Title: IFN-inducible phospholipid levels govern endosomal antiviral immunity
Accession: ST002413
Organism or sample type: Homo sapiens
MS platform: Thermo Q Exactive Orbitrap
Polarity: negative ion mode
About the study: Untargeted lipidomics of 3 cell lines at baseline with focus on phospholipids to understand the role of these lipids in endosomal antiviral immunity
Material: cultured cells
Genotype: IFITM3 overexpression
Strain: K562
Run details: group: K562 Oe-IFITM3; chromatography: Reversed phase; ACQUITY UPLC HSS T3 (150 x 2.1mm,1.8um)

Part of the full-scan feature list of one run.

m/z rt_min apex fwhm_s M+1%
369.160 1.66 3.8e3 3 -
246.982 1.66 4.6e3 12 -
354.853 1.68 4.6e3 33 -
240.872 1.68 4.3e3 8 -
152.886 1.68 4.0e3 14 -
244.121 1.68 3.9e3 7 -
228.125 1.68 3.7e3 6 -
329.199 1.68 8.7e3 3 -
209.094 1.68 4.7e3 4 -
256.877 1.68 3.8e3 11 -
262.977 1.69 2.2e4 3 -
225.150 1.69 1.6e4 6 -
196.984 1.69 8.1e3 2 -
252.136 1.69 4.3e3 16 -
305.070 1.69 4.0e3 12 -
426.933 1.69 3.7e3 4 -
190.986 1.69 3.7e3 6 -
212.911 1.70 1.5e4 111 -
195.103 1.70 4.9e3 38 -
168.920 1.71 4.6e3 15 -
153.103 1.72 3.2e4 7 -
601.326 1.72 2.8e4 3 -
160.976 1.72 6.0e3 28 -
202.109 1.72 4.8e3 20 -
164.071 1.72 3.8e3 44 -
174.947 1.73 7.9e3 43 -
284.163 1.73 5.3e3 8 -
459.920 1.73 4.0e3 14 -
177.067 1.73 4.0e3 5 -
151.040 1.74 1.8e4 7 -
554.825 1.74 8.2e3 19 -
371.825 1.74 4.9e3 17 -
195.078 1.74 4.6e3 13 -
412.884 1.74 3.9e3 8 -
163.051 1.74 3.7e3 4 -
175.088 1.74 3.7e3 19 -
222.125 1.75 1.1e4 37 -
248.141 1.75 9.1e3 78 -
299.084 1.75 7.6e3 3 -
221.130 1.75 6.5e3 27 -
289.947 1.75 4.4e3 18 -
210.089 1.75 4.0e3 5 -
271.193 1.77 4.8e3 12 -
1380.993 1.77 4.6e3 5 -
162.934 1.77 3.9e3 9 -
236.949 1.77 6.7e3 60 -
209.119 1.77 4.9e3 77 -
198.089 1.77 4.1e3 17 -
281.213 1.78 5.3e3 55 -
418.883 1.78 5.1e3 82 -
180.859 1.79 2.0e4 64 -
152.035 1.79 4.2e3 15 -
202.903 1.79 3.9e3 11 -
178.859 1.80 1.3e4 70 -
150.889 1.80 9.9e3 44 -
179.860 1.80 9.9e3 54 -
206.094 1.80 9.6e3 108 -
210.849 1.80 7.5e3 31 -
160.051 1.80 5.8e3 111 -
160.976 1.80 4.8e3 3 -
214.847 1.80 4.8e3 10 -
308.163 1.80 4.7e3 18 -
179.857 1.80 4.6e3 26 -
198.078 1.80 4.2e3 13 -
196.895 1.81 1.7e4 48 -
168.103 1.81 8.2e3 120 -
183.067 1.81 4.4e3 21 -
260.142 1.81 4.1e3 3 -
226.120 1.81 3.7e3 16 -
193.087 1.83 7.0e3 11 -
296.870 1.83 4.2e3 11 -
212.130 1.83 3.8e3 13 -
440.948 1.84 3.9e3 19 -
257.177 1.84 1.4e4 5 -
182.857 1.84 7.3e3 63 -
370.826 1.84 5.6e3 11 -
153.055 1.84 4.7e3 53 -
281.897 1.84 4.0e3 9 -
380.176 1.85 2.8e4 4 17
177.860 1.85 1.3e4 61 -
182.862 1.85 8.6e3 64 -
316.855 1.85 4.8e3 30 -
200.137 1.85 4.8e3 26 -
260.964 1.85 3.8e3 5 -
253.146 1.86 2.3e4 4 -
281.108 1.86 4.7e3 35 -
240.944 1.86 4.1e3 26 -
209.155 1.87 2.1e4 4 -
208.849 1.87 5.3e3 45 -
436.856 1.87 4.6e3 3 -
156.981 1.87 4.4e3 4 -
338.837 1.87 4.3e3 46 -
1281.003 1.87 3.9e3 4 -
178.884 1.88 6.7e3 29 -
250.867 1.88 4.0e3 10 -
285.209 1.88 4.0e3 4 -
159.015 1.88 4.0e3 7 -
232.110 1.88 3.9e3 10 -
177.067 1.89 4.2e3 11 -
186.122 1.89 4.0e3 5 -
